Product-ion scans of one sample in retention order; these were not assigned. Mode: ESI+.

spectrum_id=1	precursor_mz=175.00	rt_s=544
#m/e	abundance (%)
51.0233	31.3
53.0389	28.9
55.0181	18.2
55.0545	46.2
56.0497	21.3
62.9292	34.3
63.9287	20.8
64.9274	17.4
65.0387	46.4
67.0543	36.7
72.0444	55.4
73.0760	100.0
77.0409	18.5
79.0590	46.9
81.0772	38.0
83.0930	32.2
91.0593	54.5
93.0741	38.4
95.0534	45.5
95.0898	27.4
97.0681	28.3
102.0936	17.5
105.0459	17.9
105.0711	27.8
107.0867	37.1
109.0648	30.1
109.1011	18.3
111.0804	20.3
118.0861	18.6
123.0804	19.2
130.0651	17.7
134.0963	45.7
138.1277	23.8
138.9926	40.6
155.1541	29.4
162.0912	18.2
$$$$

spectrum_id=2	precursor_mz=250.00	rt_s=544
#m/e	abundance (%)
51.0233	8.1
53.0389	17.3
55.0181	9.3
55.0545	10.9
59.0606	100.0
65.0387	22.2
67.0543	10.4
69.9924	18.7
70.0288	9.0
73.0284	10.9
77.0409	11.6
79.0590	18.3
81.0772	9.5
83.0566	7.5
89.0657	18.3
91.0593	31.3
93.0741	10.4
95.0534	22.3
95.0898	6.6
97.0681	7.6
99.0474	12.0
103.0565	6.7
105.0459	11.2
105.0710	8.8
107.0867	7.1
109.0648	8.8
111.0440	6.6
113.0345	23.5
115.0542	16.8
121.0647	6.8
123.0804	6.8
128.0620	8.6
135.0803	7.0
182.0559	11.2
200.0663	14.0
244.0926	19.4
$$$$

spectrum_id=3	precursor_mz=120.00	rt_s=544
#m/e	abundance (%)
50.0154	10.2
51.0233	9.2
53.0025	7.1
53.0389	16.0
55.0181	8.5
55.0545	29.3
58.0290	7.0
58.0653	34.5
59.0606	7.8
59.0732	23.8
60.0446	100.0
62.9292	10.2
65.0387	22.6
67.0543	24.4
69.0699	9.8
72.0443	31.6
79.0590	22.7
80.0542	7.9
81.0772	14.1
82.0725	7.1
90.9210	7.8
91.0593	39.1
91.9289	7.9
93.0741	7.9
94.0693	7.3
95.0534	15.9
96.0486	10.0
96.0724	11.7
97.0793	9.5
100.0790	11.8
105.0459	10.8
105.0710	8.7
106.9484	10.1
109.0760	8.8
110.0600	20.2
118.0862	18.7
$$$$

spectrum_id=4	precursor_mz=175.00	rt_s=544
#m/e	abundance (%)
51.0232	32.9
53.0389	32.4
55.0181	23.6
55.0545	50.8
56.0497	29.2
62.9292	37.0
63.9287	23.2
65.0387	51.8
67.0543	49.5
71.0491	23.7
72.0444	69.5
73.0760	100.0
77.0408	21.5
79.0590	56.5
81.0772	48.3
83.0930	35.6
89.0446	20.3
91.0593	70.1
93.0740	50.8
95.0534	53.5
95.0898	32.2
97.0681	29.7
102.0936	22.5
105.0459	21.2
105.0710	32.2
107.0866	44.1
109.0647	39.2
109.1011	23.9
111.0803	26.4
123.0803	23.6
130.0650	21.4
134.0963	43.9
138.1276	33.2
138.9926	40.8
155.1541	30.3
162.0912	22.2
$$$$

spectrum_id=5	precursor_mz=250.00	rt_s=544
#m/e	abundance (%)
51.0233	8.0
53.0389	18.8
55.0181	9.5
55.0545	11.6
59.0606	100.0
65.0387	23.4
67.0543	10.6
69.9924	20.3
70.0288	10.4
73.0284	9.5
77.0409	11.6
79.0590	18.8
81.0772	11.3
89.0446	7.0
89.0657	16.1
91.0594	33.2
93.0741	11.3
95.0534	23.1
95.0898	7.0
97.0681	8.9
99.0474	13.7
103.0565	7.4
105.0459	11.9
105.0710	9.7
107.0867	8.2
109.0648	10.0
111.0440	7.0
113.0345	23.3
115.0542	17.3
121.0647	7.5
128.0620	9.4
135.0803	7.7
182.0559	11.4
196.1695	6.6
200.0663	15.3
244.0927	22.5
$$$$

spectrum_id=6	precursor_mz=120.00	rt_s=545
#m/e	abundance (%)
50.0155	8.2
51.0233	9.0
53.0025	6.9
53.0389	17.4
55.0181	8.1
55.0545	28.9
58.0654	37.7
59.0606	7.3
59.0732	25.0
60.0446	100.0
62.9292	11.0
65.0387	20.8
67.0543	31.0
69.0699	9.9
72.0444	28.4
79.0590	27.7
80.0543	7.7
81.0772	15.9
82.0725	7.2
90.9211	9.4
91.0593	41.2
91.9289	7.9
93.0740	8.7
94.0693	6.9
95.0534	17.6
96.0487	9.5
96.0725	13.1
97.0793	10.7
100.0790	11.0
105.0459	12.1
105.0711	9.6
106.9484	11.5
109.0760	10.8
110.0600	20.4
112.0392	6.8
118.0862	20.9
$$$$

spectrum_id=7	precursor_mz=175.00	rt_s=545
#m/e	abundance (%)
51.0233	30.1
53.0389	32.3
55.0181	23.4
55.0545	50.9
56.0497	35.2
62.9292	39.2
65.0387	48.5
67.0543	57.0
71.0491	24.1
72.0444	58.5
73.0760	100.0
77.0408	21.6
79.0590	60.1
81.0772	47.6
83.0566	20.7
83.0930	41.3
91.0593	68.6
93.0741	55.3
95.0534	54.6
95.0898	30.6
97.0681	31.2
102.0936	21.0
105.0710	37.3
107.0867	48.0
109.0648	38.4
109.1011	31.1
111.0804	31.4
123.0803	23.8
130.0651	20.4
132.0807	20.7
134.0963	41.3
135.0803	20.4
138.1277	45.7
138.9926	38.8
155.1541	29.6
162.0912	20.5
$$$$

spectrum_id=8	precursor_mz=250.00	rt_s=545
#m/e	abundance (%)
51.0233	6.8
53.0389	16.1
55.0181	8.3
55.0545	10.5
59.0606	100.0
65.0387	21.5
67.0543	10.0
69.9924	18.3
70.0288	9.1
71.0492	7.2
73.0284	7.2
77.0409	11.0
79.0590	18.3
81.0772	10.0
89.0446	6.7
89.0657	14.8
91.0594	31.3
93.0741	9.8
95.0534	22.6
97.0681	8.3
99.0474	11.9
105.0459	10.5
105.0711	9.0
107.0867	8.3
109.0648	9.7
111.0440	6.9
113.0345	23.4
115.0542	16.7
121.0648	7.0
128.0620	7.9
138.1277	7.3
176.1070	7.7
182.0560	10.2
196.1694	8.2
200.0664	14.5
244.0926	21.4
$$$$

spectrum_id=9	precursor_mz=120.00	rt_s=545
#m/e	abundance (%)
50.0154	11.2
51.0233	9.2
53.0025	7.3
53.0389	15.8
55.0181	8.5
55.0545	29.8
58.0653	33.6
59.0606	6.5
59.0732	21.8
60.0446	100.0
62.9292	13.7
65.0387	20.5
67.0543	30.4
69.0699	10.3
71.0491	6.7
72.0444	23.9
79.0590	26.1
80.0543	8.2
81.0772	15.6
82.0725	6.9
90.9211	8.9
91.0593	40.1
91.9289	8.1
93.0740	7.5
94.0693	7.3
95.0534	17.8
96.0487	9.8
96.0725	11.8
97.0793	10.3
100.0790	12.4
105.0459	12.6
105.0710	7.8
106.9484	10.0
109.0760	11.0
110.0600	19.6
118.0862	17.5
$$$$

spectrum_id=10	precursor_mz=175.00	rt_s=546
#m/e	abundance (%)
51.0232	42.0
53.0389	41.2
55.0181	27.0
55.0545	62.4
56.0497	50.8
62.9292	32.6
63.9287	27.6
65.0387	63.0
67.0543	74.2
71.0491	27.7
72.0443	83.3
73.0760	100.0
77.0408	25.6
79.0589	77.8
81.0772	53.4
83.0930	51.6
89.0446	24.9
91.0593	80.4
93.0740	71.7
95.0534	72.2
95.0897	40.4
97.0680	39.0
105.0459	26.5
105.0710	39.8
107.0866	65.4
109.0647	46.2
109.1011	35.4
111.0803	38.6
123.0803	31.0
132.0806	25.7
134.0963	41.3
135.0803	26.6
138.1276	69.0
138.9926	34.5
155.1541	30.0
163.0180	24.9
$$$$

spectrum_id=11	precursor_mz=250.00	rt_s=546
#m/e	abundance (%)
53.0389	15.9
55.0181	8.4
55.0545	10.9
59.0606	100.0
65.0387	22.1
67.0543	9.8
69.9924	18.5
70.0288	9.1
77.0408	11.2
79.0590	17.8
81.0772	10.2
85.0714	7.6
89.0657	14.8
91.0593	31.0
93.0741	10.1
95.0534	23.6
95.0898	7.5
97.0680	7.8
99.0474	13.2
105.0459	12.3
105.0710	10.2
107.0867	7.8
109.0647	9.6
111.0440	7.9
113.0344	26.1
115.0541	18.2
121.0647	7.9
123.0804	7.2
128.0619	8.6
135.0803	7.3
138.1277	10.2
176.1069	7.3
182.0558	11.5
196.1694	11.2
200.0663	15.0
244.0925	24.5
$$$$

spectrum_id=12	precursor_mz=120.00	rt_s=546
#m/e	abundance (%)
50.0154	10.9
51.0232	10.8
53.0025	7.0
53.0389	17.9
55.0181	10.1
55.0545	32.3
58.0653	34.3
59.0732	24.9
60.0446	100.0
62.9292	12.2
65.0387	23.9
67.0543	34.4
69.0335	6.8
69.0699	9.7
72.0443	21.7
79.0590	29.4
80.0542	8.1
81.0772	17.2
82.0725	9.0
90.9211	9.3
91.0593	43.2
91.9289	7.4
93.0740	9.1
94.0693	6.8
95.0534	18.1
96.0487	10.1
96.0724	11.9
97.0793	11.9
100.0790	10.9
105.0459	13.5
105.0710	10.2
106.9484	10.7
109.0760	12.4
110.0599	21.1
112.0392	7.6
118.0862	19.9
$$$$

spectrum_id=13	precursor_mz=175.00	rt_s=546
#m/e	abundance (%)
51.0232	42.9
53.0389	42.5
55.0181	35.2
55.0545	72.6
56.0497	63.3
63.9287	28.8
65.0387	67.0
67.0543	82.6
71.0491	32.3
72.0443	83.9
73.0760	100.0
77.0408	31.5
79.0589	88.1
81.0772	63.6
83.0930	53.4
91.0593	89.4
93.0740	89.6
95.0534	77.5
95.0897	41.2
97.0680	41.8
105.0459	28.0
105.0710	44.4
107.0866	72.4
109.0647	53.1
109.1011	49.4
111.0803	44.2
119.0855	27.7
120.0807	26.3
123.0804	29.1
130.0650	26.8
132.0807	28.7
134.0962	37.9
135.0803	40.5
138.1276	85.7
138.9926	29.3
155.1541	28.9
$$$$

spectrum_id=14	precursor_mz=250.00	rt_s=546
#m/e	abundance (%)
51.0232	7.0
53.0389	17.6
55.0181	9.7
55.0545	12.7
59.0606	100.0
65.0387	22.0
67.0543	10.6
69.9924	20.2
70.0287	9.6
77.0408	11.4
79.0589	18.7
81.0772	10.2
83.0566	7.5
85.0715	7.8
89.0657	16.2
91.0593	30.7
93.0740	10.0
95.0534	22.1
97.0680	8.5
99.0473	12.0
105.0458	12.2
105.0710	10.0
107.0866	8.3
109.0647	9.5
111.0440	7.5
113.0344	25.6
115.0541	17.2
119.0854	6.7
121.0647	7.4
123.0803	7.4
128.0619	9.4
138.1276	10.6
182.0558	10.6
196.1694	11.7
200.0663	14.6
244.0925	21.7
$$$$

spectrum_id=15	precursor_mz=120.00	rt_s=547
#m/e	abundance (%)
50.0154	10.1
51.0232	10.0
53.0025	7.2
53.0389	17.3
55.0181	9.7
55.0545	30.8
58.0290	6.6
58.0653	32.1
59.0731	24.1
60.0445	100.0
62.9292	7.8
65.0386	23.1
67.0543	33.9
69.0335	6.8
69.0699	9.0
72.0443	20.0
79.0589	30.5
80.0542	8.3
81.0772	18.7
82.0725	8.9
90.9210	8.2
91.0593	44.5
91.9289	6.7
93.0740	10.4
94.0693	7.0
95.0533	20.4
96.0486	11.2
96.0724	11.7
97.0792	10.2
100.0790	14.7
105.0458	13.8
105.0710	10.9
106.9484	9.8
109.0759	12.9
110.0599	19.4
118.0861	19.2
$$$$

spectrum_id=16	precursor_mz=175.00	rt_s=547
#m/e	abundance (%)
51.0232	42.3
53.0388	46.8
55.0181	30.9
55.0545	69.1
56.0497	65.3
62.9292	30.8
63.9287	32.7
65.0386	60.7
67.0543	84.7
71.0491	31.3
72.0443	89.7
73.0760	86.9
77.0408	29.3
79.0589	88.0
81.0771	66.4
83.0565	28.5
83.0929	53.5
91.0593	91.1
93.0740	88.1
95.0533	82.4
95.0897	40.5
97.0680	45.8
105.0458	27.2
105.0710	43.2
107.0866	69.7
109.0647	43.7
109.1011	48.2
111.0803	41.0
123.0803	29.6
130.0650	27.2
134.0962	30.6
135.0802	48.5
138.1276	100.0
138.9926	34.4
155.1540	28.5
163.0179	28.1
$$$$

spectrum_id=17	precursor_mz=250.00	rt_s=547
#m/e	abundance (%)
51.0232	7.8
53.0389	17.2
55.0181	8.9
55.0545	12.4
59.0606	100.0
65.0387	22.9
67.0543	11.6
69.9924	19.0
70.0287	10.1
77.0408	11.2
79.0589	18.8
81.0771	10.8
83.0566	7.3
85.0715	8.3
89.0657	16.1
91.0593	33.2
93.0740	11.5
95.0534	23.3
97.0680	8.1
99.0473	12.3
105.0458	11.9
105.0710	11.2
107.0867	9.7
109.0647	9.7
111.0439	7.8
113.0344	25.4
115.0541	18.2
121.0647	7.5
123.0803	7.6
128.0619	8.8
135.0803	7.5
138.1276	10.8
182.0558	11.8
196.1694	13.3
200.0662	15.5
244.0925	22.5
$$$$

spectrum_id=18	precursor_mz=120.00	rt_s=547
#m/e	abundance (%)
50.0154	11.5
51.0232	10.7
53.0025	7.2
53.0389	17.0
55.0181	9.8
55.0545	32.5
58.0653	30.9
59.0606	7.0
59.0731	21.1
60.0445	100.0
62.9292	12.4
63.9287	6.3
65.0387	22.1
67.0543	33.1
69.0699	10.3
72.0443	17.1
79.0589	26.2
80.0542	7.4
81.0772	16.7
82.0725	6.7
90.9210	9.4
91.0593	40.2
91.9289	7.0
93.0740	8.3
94.0693	6.6
95.0533	18.3
96.0486	9.2
96.0724	10.5
97.0793	9.4
100.0790	13.0
105.0458	12.8
105.0710	9.0
106.9483	8.3
109.0759	11.5
110.0599	16.8
118.0861	17.2
$$$$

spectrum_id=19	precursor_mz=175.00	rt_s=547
#m/e	abundance (%)
51.0233	39.6
53.0389	40.2
55.0181	27.1
55.0545	65.6
56.0497	62.8
62.9292	27.1
63.9287	23.8
65.0387	60.0
67.0543	73.0
69.0699	23.8
71.0491	30.0
72.0444	85.2
73.0760	73.3
77.0408	27.2
79.0590	78.8
81.0772	65.0
83.0566	23.6
83.0930	54.0
91.0593	82.9
93.0741	82.7
95.0534	78.7
95.0898	32.1
97.0681	35.5
105.0459	24.5
105.0710	38.2
107.0867	67.1
109.0648	39.8
109.1011	45.8
111.0804	38.3
119.0855	26.1
123.0804	25.0
130.0651	23.7
134.0963	24.8
135.0803	41.7
138.1277	100.0
163.0180	23.6
$$$$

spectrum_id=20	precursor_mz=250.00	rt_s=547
#m/e	abundance (%)
51.0233	7.2
53.0389	16.1
55.0181	8.8
55.0545	12.3
59.0606	100.0
65.0387	21.7
67.0543	10.3
69.9924	17.9
70.0288	8.9
71.0491	7.0
77.0409	10.5
79.0590	18.2
81.0772	9.7
83.0566	6.9
85.0715	8.8
89.0657	16.9
91.0593	31.8
93.0741	10.3
95.0534	21.2
95.0898	7.6
97.0681	7.6
99.0474	11.4
105.0459	10.7
105.0711	9.4
107.0867	7.9
109.0647	10.2
111.0440	7.3
113.0345	23.9
115.0542	16.1
123.0803	7.6
128.0620	8.9
138.1277	13.2
182.0559	10.5
196.1694	15.4
200.0664	14.2
244.0926	21.3
$$$$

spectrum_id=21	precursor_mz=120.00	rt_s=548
#m/e	abundance (%)
50.0154	10.8
51.0232	10.1
53.0025	8.7
53.0389	18.3
55.0181	9.4
55.0545	31.1
56.0497	6.6
58.0653	33.7
59.0606	6.6
59.0731	23.4
60.0446	100.0
62.9292	10.4
65.0387	24.0
67.0543	32.5
69.0335	7.1
69.0699	9.9
72.0444	15.4
79.0589	30.7
80.0542	8.2
81.0772	17.8
82.0724	8.2
90.9211	10.3
91.0593	41.3
91.9289	7.6
93.0740	9.3
95.0534	18.7
96.0486	11.2
96.0724	10.0
97.0793	9.8
100.0790	12.0
105.0458	14.5
105.0710	9.7
106.9484	10.5
109.0760	12.0
110.0599	17.8
118.0861	19.1
$$$$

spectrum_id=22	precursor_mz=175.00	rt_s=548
#m/e	abundance (%)
51.0233	38.5
53.0389	38.2
55.0181	29.5
55.0545	73.0
56.0497	76.1
62.9292	36.0
63.9287	24.4
65.0387	48.7
67.0543	70.0
69.0699	21.8
71.0491	31.8
72.0444	83.9
73.0760	72.2
77.0408	26.0
79.0590	70.8
81.0772	68.7
83.0566	23.4
83.0930	63.5
91.0593	77.7
93.0741	81.6
95.0534	66.4
95.0898	33.4
97.0680	34.3
105.0459	24.3
105.0710	36.7
107.0867	59.7
109.0648	35.6
109.1011	33.3
111.0804	34.7
118.0862	22.3
123.0804	22.8
135.0803	39.8
138.0662	22.3
138.1277	100.0
138.9926	37.8
155.1541	23.4
$$$$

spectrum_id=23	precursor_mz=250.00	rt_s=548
#m/e	abundance (%)
51.0233	7.8
53.0389	18.0
55.0181	9.2
55.0545	13.9
56.0497	7.6
59.0606	100.0
65.0387	22.4
67.0543	11.3
69.9924	20.7
70.0288	10.7
77.0409	10.6
79.0590	19.7
81.0772	10.9
83.0566	7.6
85.0715	10.9
89.0657	15.1
91.0593	33.1
93.0741	10.8
95.0534	22.6
95.0898	7.8
97.0680	7.9
99.0474	12.1
105.0459	10.7
105.0710	9.7
107.0867	8.2
109.0647	10.2
111.0440	7.3
113.0345	24.7
115.0542	17.2
123.0803	8.0
128.0620	9.5
138.1277	15.2
182.0559	12.4
196.1694	18.5
200.0664	14.9
244.0926	22.0
$$$$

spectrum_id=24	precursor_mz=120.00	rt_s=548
#m/e	abundance (%)
50.0155	10.4
51.0233	9.0
53.0025	7.4
53.0389	18.0
55.0181	10.7
55.0545	31.9
56.0497	7.8
58.0654	35.1
59.0606	6.8
59.0732	23.5
60.0446	100.0
62.9292	12.5
65.0387	23.3
67.0543	32.7
69.0699	9.6
72.0444	15.4
79.0590	32.5
80.0543	8.3
81.0772	19.2
82.0725	7.3
90.9211	8.1
91.0593	44.2
91.9289	7.4
93.0741	9.9
94.0693	7.4
95.0534	19.9
96.0487	8.9
96.0725	10.8
97.0793	11.5
100.0790	10.8
105.0459	13.7
105.0711	11.1
106.9484	10.9
109.0760	11.5
110.0600	19.4
118.0862	21.4
$$$$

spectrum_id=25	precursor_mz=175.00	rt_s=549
#m/e	abundance (%)
51.0232	36.3
53.0389	37.5
55.0181	24.1
55.0545	70.8
56.0497	74.1
63.9287	22.8
65.0387	53.2
67.0543	59.5
69.0699	23.0
71.0491	26.7
72.0443	80.5
73.0760	55.9
77.0408	23.2
79.0590	65.9
81.0772	76.7
83.0566	21.3
83.0929	60.3
91.0593	70.0
93.0740	72.6
95.0534	63.6
95.0898	29.4
97.0680	29.2
105.0710	33.8
107.0866	53.5
109.0647	33.0
109.1011	31.1
111.0803	26.4
119.0855	21.2
120.0807	20.0
123.0803	24.3
130.0650	21.5
135.0803	33.3
138.0662	27.3
138.1276	100.0
138.9926	22.0
163.0180	20.7
$$$$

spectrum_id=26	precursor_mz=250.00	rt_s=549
#m/e	abundance (%)
51.0233	6.8
53.0389	14.6
55.0181	8.0
55.0545	13.0
56.0497	6.8
59.0606	100.0
65.0387	20.4
67.0543	10.4
69.9924	18.1
70.0288	9.0
77.0409	10.3
79.0590	15.9
81.0772	9.8
85.0715	10.3
89.0657	12.0
91.0593	29.3
93.0741	10.2
95.0534	19.3
95.0897	6.3
97.0681	7.8
99.0474	11.2
105.0459	9.7
105.0710	9.0
107.0867	7.7
109.0648	9.3
111.0440	6.5
113.0344	22.7
115.0542	15.1
121.0647	6.6
123.0803	7.5
128.0620	9.0
138.1277	17.0
182.0559	9.9
196.1694	18.3
200.0664	13.8
244.0926	20.6
$$$$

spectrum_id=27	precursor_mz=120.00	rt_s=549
#m/e	abundance (%)
50.0155	9.9
51.0233	11.4
53.0025	7.5
53.0389	18.6
55.0181	10.2
55.0545	30.7
58.0290	7.5
58.0654	32.2
59.0732	22.2
60.0446	100.0
62.9292	9.5
63.9287	6.7
65.0387	21.4
67.0543	28.9
69.0699	9.2
72.0444	11.0
79.0590	26.3
80.0543	6.8
81.0772	16.6
82.0725	8.9
90.9211	9.0
91.0594	40.1
91.9290	6.6
93.0741	8.5
95.0534	17.9
96.0487	9.9
96.0725	8.9
97.0793	8.4
100.0790	12.6
105.0459	12.3
105.0710	8.9
106.9484	8.5
109.0760	11.0
110.0600	17.6
112.0392	6.5
118.0862	18.9
$$$$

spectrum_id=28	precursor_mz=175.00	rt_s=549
#m/e	abundance (%)
51.0232	30.4
53.0389	37.9
55.0181	23.7
55.0545	70.9
56.0497	77.5
62.9292	28.3
63.9287	20.2
65.0387	45.7
67.0543	50.1
69.0699	27.1
71.0491	25.6
72.0444	71.8
73.0760	58.4
77.0408	21.1
79.0590	66.3
81.0772	87.1
83.0566	20.9
83.0930	70.3
91.0593	59.2
93.0741	61.0
95.0534	51.3
95.0898	27.7
97.0680	28.8
105.0459	23.0
105.0710	29.2
107.0867	45.5
109.0647	30.7
109.1011	24.1
111.0803	24.0
116.1069	21.9
119.0855	20.0
135.0803	27.9
138.0661	22.8
138.1276	100.0
138.9926	27.4
163.0180	21.3
$$$$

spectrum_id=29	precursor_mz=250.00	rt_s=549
#m/e	abundance (%)
53.0389	19.1
55.0181	9.9
55.0545	14.1
59.0606	100.0
65.0387	24.9
67.0543	12.4
69.9924	25.0
70.0288	11.4
71.0492	9.1
77.0408	14.8
79.0590	21.2
81.0772	12.8
83.0566	8.4
85.0715	13.2
89.0657	12.0
91.0593	38.5
93.0741	12.8
95.0534	24.8
95.0898	9.2
97.0681	9.6
99.0474	14.8
105.0459	13.9
105.0710	12.1
107.0867	10.1
109.0648	12.8
113.0345	32.2
115.0542	21.0
119.0855	9.0
121.0648	9.6
123.0804	9.2
128.0620	11.5
138.1277	21.1
182.0560	14.7
196.1694	23.6
200.0664	18.6
244.0926	29.3
$$$$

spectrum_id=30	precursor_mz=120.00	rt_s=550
#m/e	abundance (%)
50.0154	8.4
51.0233	8.2
53.0025	6.7
53.0389	17.3
55.0181	9.8
55.0545	29.5
56.0497	7.0
58.0653	32.5
59.0731	24.1
60.0446	100.0
62.9292	12.0
65.0387	21.8
67.0543	25.1
69.0335	6.8
69.0699	9.1
72.0444	11.2
79.0590	28.6
80.0542	8.4
81.0772	18.3
82.0725	8.6
90.9210	8.1
91.0593	41.7
91.9289	6.7
93.0741	9.0
95.0534	20.0
96.0486	11.8
96.0725	9.8
97.0793	10.2
100.0790	12.6
105.0459	13.3
105.0710	9.3
106.9484	11.3
109.0760	10.7
110.0599	18.4
112.0392	6.7
118.0861	20.0
$$$$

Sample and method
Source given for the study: Air samples (PM2.5)
MS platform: Q Exactive HF-X
Sample: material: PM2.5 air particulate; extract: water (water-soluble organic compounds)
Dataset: MCOH LC-Orbitrap HRMS ESI+ WSOC Dataset
Tags: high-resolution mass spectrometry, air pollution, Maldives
